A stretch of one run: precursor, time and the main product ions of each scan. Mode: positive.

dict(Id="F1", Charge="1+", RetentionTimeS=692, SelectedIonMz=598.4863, mass=[83.0854,85.1008,87.0440,89.0594,91.0536,91.9128,99.1163,107.0698,111.1165,117.0901,133.0854,177.1114,221.1368,283.1761,299.2946,371.2271,371.7742,447.3471,581.4599], i=[4,18,4,100,14,3,3,2,4,3,60,18,3,2,3,7,2,2,8])

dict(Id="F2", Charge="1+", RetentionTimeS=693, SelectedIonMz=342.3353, mass=[76.0756,85.1009,95.0851,324.3245,325.3086,342.3353], i=[100,3,3,25,5,27])

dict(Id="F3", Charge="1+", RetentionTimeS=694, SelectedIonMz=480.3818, mass=[89.0593,91.0539,106.0647,120.0802,133.0853,181.1003,195.1217,462.3708], i=[4,63,4,7,3,15,8,100])

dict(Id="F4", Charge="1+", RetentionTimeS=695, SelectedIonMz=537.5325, mass=[281.2936,282.2777,299.3041,537.5325], i=[31,100,20,6])

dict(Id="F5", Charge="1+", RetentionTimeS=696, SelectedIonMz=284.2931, mass=[76.9494,137.8460,284.2934], i=[5,6,100])

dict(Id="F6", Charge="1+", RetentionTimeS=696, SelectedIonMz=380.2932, mass=[91.0539,106.0650,120.0802,166.0769,181.1003,380.2931], i=[84,11,14,4,27,100])

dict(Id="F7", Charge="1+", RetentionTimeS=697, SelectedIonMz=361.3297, mass=[83.0854,85.1009,89.0594,100.0120,101.9307,111.1158,117.0906,132.9833,151.0963,213.1475,222.2182], i=[5,100,17,3,3,3,4,3,4,3,3])

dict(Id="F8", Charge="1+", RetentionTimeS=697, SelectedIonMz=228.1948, mass=[79.0541,81.0697,83.0853,91.0538,93.0695,95.0851,97.0643,97.1008,105.0692,107.0851,109.1007,111.0800,111.1162,116.9509,117.9586,118.9669,119.0851,121.1002,123.0798,123.1163,125.0955,133.1005,134.9616,135.1162,137.0955,142.9907,147.1164,149.1320,151.1114,151.1477,163.9642,175.1473,186.9806,193.1578,211.1683,228.1953], i=[5,32,34,5,11,100,9,26,7,8,56,11,6,12,9,6,15,5,3,8,3,19,9,7,8,3,15,6,3,10,23,72,3,32,10,14])

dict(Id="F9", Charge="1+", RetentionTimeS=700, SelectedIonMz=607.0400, mass=[91.0538,134.0180,135.0257,136.0287,137.0215,166.9978,167.9928,168.9942,169.9889,196.1113,204.9736,211.9581,217.9269,229.9685,240.0833,252.9845,276.0432,302.0108,303.0130,304.0067,335.9922,354.0041,377.0178,458.0096,607.0400], i=[100,3,42,4,7,4,16,3,7,32,3,76,7,11,4,7,7,40,10,37,23,2,3,3,18])

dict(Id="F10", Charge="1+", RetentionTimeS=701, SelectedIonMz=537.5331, mass=[281.2937,282.2777,299.3040,537.5333], i=[30,100,21,7])

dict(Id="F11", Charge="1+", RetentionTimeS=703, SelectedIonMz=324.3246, mass=[81.0696,83.0854,88.0751,89.1081,95.0851,109.1009,121.1004,135.1160,141.1401,169.0430,224.2347,229.7555,242.2465,307.2626,324.3247], i=[14,5,5,4,17,4,6,5,3,4,4,3,85,8,100])

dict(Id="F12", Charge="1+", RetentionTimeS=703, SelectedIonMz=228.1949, mass=[79.0541,81.0698,83.0854,85.0647,91.0541,93.0696,95.0852,97.0645,97.1009,99.0801,105.0695,107.0850,109.1008,111.0801,111.1163,116.9511,117.9592,118.9670,119.0851,121.1008,123.0798,123.1164,133.1006,134.9617,135.1163,137.0954,141.9828,147.1163,149.1321,151.1479,163.9643,175.1475,186.9802,193.1578,211.1689,228.1959], i=[4,42,32,4,7,10,100,7,27,3,8,7,66,10,4,17,13,9,24,4,4,7,19,9,7,6,4,13,8,11,25,78,4,33,9,15])

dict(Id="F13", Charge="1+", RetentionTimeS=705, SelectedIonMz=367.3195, mass=[79.0541,81.0697,83.0853,91.0537,93.0694,95.0852,97.0643,97.1009,99.0803,107.0849,109.1008,111.1162,119.0850,121.1008,123.1163,133.1004,135.1163,137.1319,145.1004,147.1159,149.1320,151.1476,159.1163,161.1315,163.1480,165.1636,173.1316,175.1474,177.1257,187.1472,209.1546,223.1690,307.2974,317.2818,335.2929,349.3196], i=[8,87,25,3,9,100,3,16,3,10,63,7,4,17,46,4,9,17,3,3,10,4,3,4,3,3,3,3,3,4,3,3,4,13,75,4])

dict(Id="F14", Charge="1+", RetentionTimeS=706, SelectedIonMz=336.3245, mass=[79.0540,81.0697,83.0853,85.1009,91.0538,93.0695,95.0851,97.0643,97.1008,100.0752,105.0694,107.0851,109.1007,111.0800,111.1163,114.0909,119.0850,121.1006,123.1162,125.0954,128.1063,133.1005,135.1161,137.1318,139.1112,142.1221,147.1160,149.1318,151.1476,161.1318,163.1474,175.1473,189.1628,301.2872,319.2979,336.3246], i=[9,86,49,8,17,20,100,12,50,15,14,22,63,12,18,15,19,34,35,8,10,24,27,16,6,6,21,15,7,18,9,15,7,45,72,32])

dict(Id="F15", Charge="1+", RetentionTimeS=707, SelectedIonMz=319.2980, mass=[79.0542,81.0697,83.0854,93.0697,95.0852,97.1009,105.0695,107.0853,109.1010,121.1006,123.1162,133.1009,135.1160,137.1317,147.1164,151.1483,163.1483,301.2869,319.2979], i=[5,54,14,10,62,5,3,3,50,15,21,6,7,6,6,5,3,13,100])

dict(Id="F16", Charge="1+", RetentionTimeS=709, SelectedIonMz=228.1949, mass=[81.0696,83.0854,85.0644,91.0536,93.0695,95.0851,97.0644,97.1009,105.0695,107.0851,109.1007,111.0800,116.9515,117.9589,118.9666,119.0852,121.1004,123.0799,123.1163,127.0493,133.1003,134.9617,135.1162,137.0952,142.9900,145.9536,147.1161,149.1319,151.1474,163.9644,168.9888,175.1473,186.9803,193.1574,211.1684,228.1951], i=[40,32,4,4,9,100,3,24,8,5,60,11,17,11,5,19,3,5,10,3,23,12,5,5,3,5,9,5,10,32,2,58,3,34,5,5])

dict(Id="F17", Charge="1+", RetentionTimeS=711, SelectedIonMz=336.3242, mass=[79.0541,81.0697,83.0853,85.1008,91.0538,93.0694,95.0851,97.0644,97.1008,100.0753,105.0693,107.0850,109.1007,111.0799,111.1163,114.0908,119.0850,121.1006,123.1162,128.1063,133.1006,135.1161,137.1318,139.1111,142.1219,147.1163,149.1319,151.1472,161.1318,163.1476,175.1476,189.1634,219.2096,301.2872,319.2980,336.3242], i=[11,85,54,9,16,21,100,13,51,16,15,21,66,13,21,18,17,33,32,11,24,33,19,9,9,22,17,9,24,10,15,9,9,55,97,50])

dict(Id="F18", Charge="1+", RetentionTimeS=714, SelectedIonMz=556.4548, mass=[81.0697,83.0853,85.1008,93.0694,95.0851,97.1007,107.0850,109.1006,121.1006,124.1115,163.1473,173.1317,180.1738,181.1577,198.1846,208.1688,226.1792,245.1736,283.1889,300.2145,313.2719,538.4439], i=[10,7,2,3,9,4,4,3,4,2,10,4,24,5,3,5,100,3,3,6,20,21])

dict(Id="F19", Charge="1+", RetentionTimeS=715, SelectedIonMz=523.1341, mass=[91.0539,172.0513,240.0820,267.1564,311.2934,312.2963,356.1484], i=[100,2,3,3,26,43,12])

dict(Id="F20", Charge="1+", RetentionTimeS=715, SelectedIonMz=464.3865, mass=[91.0539,106.0649,120.0803,166.0770,181.1004,464.3868], i=[100,10,13,6,30,96])

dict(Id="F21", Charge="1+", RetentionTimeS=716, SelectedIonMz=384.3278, mass=[79.0542,81.0697,83.0853,93.0696,95.0851,97.0645,97.1008,100.0752,105.0692,107.0850,109.1007,111.0799,111.1164,114.0909,119.0853,121.1006,123.1162,125.0954,128.1067,133.1006,135.1162,137.1320,139.1114,147.1165,149.1318,151.1475,161.1318,163.1476,165.1628,173.1351,175.1474,301.2873,319.2982,336.3245,367.3015,384.3272], i=[11,87,56,19,88,11,45,10,9,22,62,11,17,12,13,32,27,8,11,23,27,15,9,16,18,7,18,8,7,7,13,52,100,55,19,34])

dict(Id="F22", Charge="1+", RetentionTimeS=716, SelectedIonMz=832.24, mass=[91.0571,114.0728,149.0444,167.0546,221.0840,225.0421,227.0226,239.0939,268.9765,281.0492,283.0293,285.0084,299.0601,303.0190,341.0178,342.9962,344.9763,355.0688,359.0272,373.0791,415.0345,418.9940,429.0861,503.1027], i=[68,3,16,44,15,28,2,53,9,11,8,42,96,6,2,3,15,100,29,12,10,10,7,3])

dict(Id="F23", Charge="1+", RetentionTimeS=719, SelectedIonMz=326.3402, mass=[88.0747,116.9712,177.0214,203.1532,233.1187,233.8981,238.8784,256.2619,261.8930,317.9794,326.3401], i=[2,2,2,2,2,12,4,16,14,2,100])

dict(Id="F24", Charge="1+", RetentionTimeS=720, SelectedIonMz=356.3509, mass=[90.0910,325.3089,338.3403,356.3503], i=[100,4,14,29])

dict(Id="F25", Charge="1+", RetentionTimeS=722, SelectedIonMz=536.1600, mass=[91.0571,149.0443,167.0547,223.0625,225.0422,239.0943,281.0499,283.0294,299.0600,344.9747,359.0268,415.0345,503.1043], i=[13,15,32,4,5,7,11,6,100,16,9,13,4])

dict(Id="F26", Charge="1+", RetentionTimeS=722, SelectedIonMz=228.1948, mass=[81.0697,83.0853,93.0695,95.0851,97.0644,97.1008,105.0692,107.0850,109.1007,111.0799,111.1164,116.9511,117.9587,118.9666,119.0850,121.1007,123.0799,123.1162,127.0490,129.0900,133.1006,134.9614,135.1162,135.9690,137.0957,141.9826,145.9541,147.1160,149.1319,151.1472,163.9642,175.1474,186.9797,193.1577,211.1678,228.1949], i=[45,38,11,100,10,30,7,8,66,11,4,25,17,19,16,8,4,8,3,4,20,14,8,7,11,4,4,13,7,10,46,68,5,31,8,12])

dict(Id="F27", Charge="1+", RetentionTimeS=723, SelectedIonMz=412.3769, mass=[81.0696,83.0852,85.0646,93.0694,95.0851,97.0645,97.1009,109.1008,111.0799,111.1163,119.0849,121.1010,123.1159,125.0954,128.1063,133.1006,135.1159,137.0951,147.1164,149.1322,151.1476,175.1476,177.1635,193.1578,195.1734,200.1643,210.1842,211.1685,212.2000,228.1725,228.1950,229.1779,230.2103,332.1569,367.3025,394.4016], i=[19,22,7,4,37,4,20,25,8,8,9,4,6,3,5,13,3,7,8,2,7,55,11,40,12,3,4,13,43,3,100,3,19,2,8,3])

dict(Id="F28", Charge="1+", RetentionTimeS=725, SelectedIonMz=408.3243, mass=[91.0539,106.0647,120.0803,166.0770,181.1004,240.2313,408.3244], i=[100,11,14,5,30,2,83])

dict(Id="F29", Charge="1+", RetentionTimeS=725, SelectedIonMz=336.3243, mass=[79.0540,81.0697,83.0853,85.1008,91.0539,93.0695,95.0851,97.0644,97.1008,100.0752,105.0693,107.0850,109.1008,111.1162,114.0908,119.0850,121.1005,123.1162,125.0955,128.1062,133.1005,135.1161,137.1318,147.1160,149.1319,151.1474,161.1322,163.1473,167.9932,169.9889,175.1474,189.1618,205.1940,301.2874,319.2981,336.3246], i=[13,91,51,8,27,21,100,10,43,13,18,18,61,17,15,17,34,32,8,8,24,29,11,20,13,9,17,7,10,8,17,10,8,44,68,29])

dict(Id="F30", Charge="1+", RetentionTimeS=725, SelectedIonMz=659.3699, mass=[91.0538,123.0256,152.9820,181.1010,240.0833,272.0548,304.0265], i=[100,4,30,2,7,14,62])

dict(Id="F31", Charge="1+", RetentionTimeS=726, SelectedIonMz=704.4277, mass=[91.0538,123.0255,152.9820,240.0827,272.0545,304.0264], i=[100,6,32,7,17,72])

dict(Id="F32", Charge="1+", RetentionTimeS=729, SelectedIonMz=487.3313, mass=[263.0818,319.1440,375.2067,431.2690,487.3335], i=[28,49,100,36,8])

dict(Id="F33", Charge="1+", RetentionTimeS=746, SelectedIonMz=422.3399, mass=[91.0539,106.0645,120.0805,166.0770,181.1003,422.3398], i=[100,8,12,2,26,82])

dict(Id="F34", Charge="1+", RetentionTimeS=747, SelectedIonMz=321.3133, mass=[79.0539,81.0697,83.0853,85.0648,85.1007,93.0695,95.0851,97.0645,97.1008,107.0849,109.1006,111.0799,111.1163,121.1005,123.1160,125.0962,125.1323,135.1162,137.1318,149.1320,211.0469,303.3012,321.3134], i=[3,31,36,2,2,8,34,4,34,4,27,2,17,17,10,2,3,12,7,8,2,20,100])

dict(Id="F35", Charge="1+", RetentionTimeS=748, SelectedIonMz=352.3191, mass=[79.0539,81.0697,83.0484,83.0854,85.0645,93.0695,95.0852,97.1009,99.0798,105.0695,107.0852,109.1007,111.1164,119.0852,121.1006,123.1161,131.0847,133.1005,135.1163,137.1320,142.1587,149.1317,151.1481,153.1268,159.1159,161.1326,163.1113,163.1472,165.1636,173.1317,177.1626,209.1892,299.2712,317.2831,335.2928,352.3193], i=[5,73,3,22,3,15,72,16,3,4,11,49,3,4,15,23,3,5,17,14,3,5,4,3,3,4,3,5,4,4,4,4,10,20,100,18])

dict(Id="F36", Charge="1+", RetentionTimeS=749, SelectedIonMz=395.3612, mass=[79.0541,81.0696,83.0854,93.0696,94.0645,95.0487,95.0851,97.1009,105.0693,107.0850,109.1007,111.1163,119.0850,121.1007,123.1167,133.1005,135.1161,147.1166,149.1320,168.1739,192.1736,236.2000,253.2264,262.2155,315.3057,333.3125,343.2985,360.3246,361.3087,377.3512,378.3354,395.3625], i=[4,13,5,8,3,3,14,4,6,8,8,1,4,9,1,4,6,1,3,9,1,14,9,3,2,4,6,26,21,64,11,100])

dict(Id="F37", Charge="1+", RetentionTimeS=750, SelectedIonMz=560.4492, mass=[79.0541,81.0697,83.0853,85.1010,91.0542,95.0852,97.1007,107.0850,109.1009,112.1036,123.1165,125.0955,135.0796,153.0906,157.1234,174.9749,189.1115,203.1267,227.1268,259.1527,267.2690,292.0991,341.3032,515.4807,525.4120,555.1664], i=[6,18,20,14,4,18,47,15,16,3,6,55,8,6,4,4,20,30,20,48,5,4,80,4,100,4])

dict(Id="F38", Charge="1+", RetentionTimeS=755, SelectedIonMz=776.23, mass=[91.0570,93.0363,114.0727,149.0441,167.0546,221.0835,223.0627,225.0420,227.0212,239.0937,266.9972,268.9768,281.0494,283.0288,285.0080,297.0801,299.0598,303.0182,324.9850,339.0376,341.0172,342.9952,344.9749,355.0683,359.0268,371.0998,373.0792,415.0351,429.0866,445.1185,447.3438,503.1067], i=[88,3,5,14,33,3,30,33,7,6,3,16,10,7,71,9,100,11,4,2,5,7,6,92,67,24,11,6,23,6,2,2])

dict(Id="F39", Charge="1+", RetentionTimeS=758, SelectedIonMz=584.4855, mass=[81.0696,83.0852,95.0853,97.1009,107.0852,121.1007,163.1475,173.1318,180.1738,181.1579,198.1843,208.1688,226.1792,245.1732,300.2139,341.3037,566.4756], i=[8,5,7,4,5,4,11,4,25,4,4,4,100,3,6,16,24])

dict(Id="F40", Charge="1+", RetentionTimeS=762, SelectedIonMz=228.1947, mass=[76.9329,79.0541,81.0696,83.0853,85.0644,93.0696,95.0851,97.0642,97.1008,105.0694,107.0854,109.1007,111.0798,116.9512,117.9589,118.9667,119.0850,121.1004,123.1161,133.1006,134.9618,135.1163,135.9693,137.0953,141.9825,145.9540,147.1162,149.1314,151.1475,163.9643,175.1474,181.9747,186.9803,193.1576,211.1683,228.1945], i=[3,6,42,39,6,13,100,7,33,4,11,64,14,30,19,19,18,3,6,23,18,8,8,9,4,8,11,7,10,43,88,3,6,32,8,13])

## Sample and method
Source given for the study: environmental samples
Instrument: Q Exactive
Preparation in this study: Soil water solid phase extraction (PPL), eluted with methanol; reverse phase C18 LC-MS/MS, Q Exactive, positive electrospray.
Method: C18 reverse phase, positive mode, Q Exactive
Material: soil dissolved organic matter
Extract: solid phase extraction (PPL), methanol
Setting: Amazon rain-forest soil
Study: Soil DOM
Keywords: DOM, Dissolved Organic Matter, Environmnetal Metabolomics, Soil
